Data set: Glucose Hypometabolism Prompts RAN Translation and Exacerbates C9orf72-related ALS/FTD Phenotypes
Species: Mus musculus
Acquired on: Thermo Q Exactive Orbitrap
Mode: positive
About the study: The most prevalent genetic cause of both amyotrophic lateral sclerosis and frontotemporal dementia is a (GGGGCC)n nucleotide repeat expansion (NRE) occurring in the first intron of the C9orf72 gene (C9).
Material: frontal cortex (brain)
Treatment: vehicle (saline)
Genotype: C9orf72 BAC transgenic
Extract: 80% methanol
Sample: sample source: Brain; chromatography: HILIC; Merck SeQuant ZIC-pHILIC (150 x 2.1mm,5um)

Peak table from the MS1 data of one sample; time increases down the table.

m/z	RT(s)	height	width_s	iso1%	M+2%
224.185	557	2.8e4	38	-	-
400.886	557	2.6e4	10	-	-
214.145	557	2.4e4	33	-	-
106.091	557	2.3e4	8	-	-
127.050	559	4.2e5	10	5	-
154.086	559	2.2e5	22	-	-
106.090	559	5.4e4	10	-	-
198.168	559	5.4e4	45	-	-
168.065	559	5.3e4	38	-	-
457.111	559	5.0e4	11	-	-
173.078	559	4.8e4	34	-	-
209.034	559	3.7e4	11	-	-
214.118	559	2.8e4	14	-	-
213.159	559	2.7e4	33	-	-
261.174	559	2.5e4	10	-	-
163.140	559	2.5e4	5	-	-
86.060	560	1.6e5	242	-	-
371.112	560	5.2e4	13	-	-
207.097	560	5.0e4	11	-	-
365.173	560	3.8e4	13	-	-
264.076	560	3.7e4	10	-	-
400.243	560	2.8e4	33	-	-
134.060	560	2.6e4	39	-	-
218.102	560	2.5e4	27	-	-
220.117	560	2.5e4	23	-	-
76.039	560	2.4e4	36	-	-
186.995	560	2.4e4	28	-	-
304.149	560	2.3e4	11	-	-
156.076	561	1.6e5	28	-	-
184.063	561	1.5e5	15	-	-
188.035	561	1.0e5	8	-	-
241.079	561	9.3e4	8	-	-
159.157	561	7.8e4	49	-	-
113.071	561	7.2e4	45	-	-
206.102	561	7.0e4	10	-	-
155.081	561	6.9e4	43	-	-
156.065	561	5.4e4	8	-	-
149.026	561	4.7e4	6	-	-
247.128	561	4.3e4	10	-	-
229.118	561	3.9e4	28	-	-
159.076	561	3.2e4	33	-	-
89.071	561	3.1e4	33	-	-
189.134	561	2.3e4	17	-	-
276.143	563	2.9e5	10	12	-
260.171	563	2.1e5	15	-	-
231.145	563	1.5e5	10	-	-
202.071	563	1.1e5	8	-	-
168.076	563	9.8e4	33	-	-
190.107	563	8.1e4	32	-	-
235.912	563	7.2e4	32	-	-
321.165	563	6.4e4	15	-	-
261.144	563	6.1e4	8	-	-
168.049	563	6.0e4	6	-	-
201.086	563	6.0e4	8	-	-
237.107	563	5.1e4	6	-	-
193.143	563	4.6e4	31	-	-
194.084	563	4.3e4	22	-	-
128.082	563	4.2e4	33	-	-
239.138	563	4.0e4	29	-	-
393.296	563	3.6e4	36	-	-
180.086	563	3.6e4	9	-	-
126.066	563	3.6e4	39	-	-
228.195	563	3.6e4	33	-	-
317.173	563	3.1e4	13	-	-
212.149	563	3.1e4	25	-	-
70.065	563	3.0e4	34	-	-
290.268	563	3.0e4	34	-	-
185.092	563	2.9e4	36	-	-
199.107	563	2.5e4	19	-	-
214.948	563	2.3e4	5	-	-
263.073	564	4.0e5	11	-	-
148.096	564	3.8e5	14	6	-
163.053	564	3.4e5	33	-	-
230.113	564	3.0e5	8	17	-
233.149	564	2.9e5	8	-	-
243.108	564	1.9e5	8	-	-
276.191	564	1.6e5	7	-	-
198.974	564	1.3e5	8	-	-
168.123	564	1.1e5	39	-	-
214.090	564	1.0e5	40	-	-
184.060	564	9.8e4	8	-	-
162.076	564	9.7e4	8	-	-
177.086	564	8.5e4	8	-	-
172.036	564	8.3e4	7	-	-
138.055	564	7.4e4	33	-	-
186.123	564	7.4e4	40	-	-
167.081	564	6.8e4	40	-	-
220.024	564	6.1e4	8	-	-
308.090	564	5.2e4	9	-	-
240.000	564	4.9e4	5	-	-
310.113	564	4.4e4	5	-	-
279.685	564	4.3e4	21	-	-
307.095	564	3.6e4	6	-	-
232.169	564	3.4e4	37	-	-
241.154	564	3.0e4	34	-	-
198.088	565	3.2e5	7	-	-
203.138	565	2.9e5	7	-	-
384.064	565	1.7e5	5	-	-
262.128	565	1.4e5	7	-	-
170.096	565	7.3e4	16	-	-
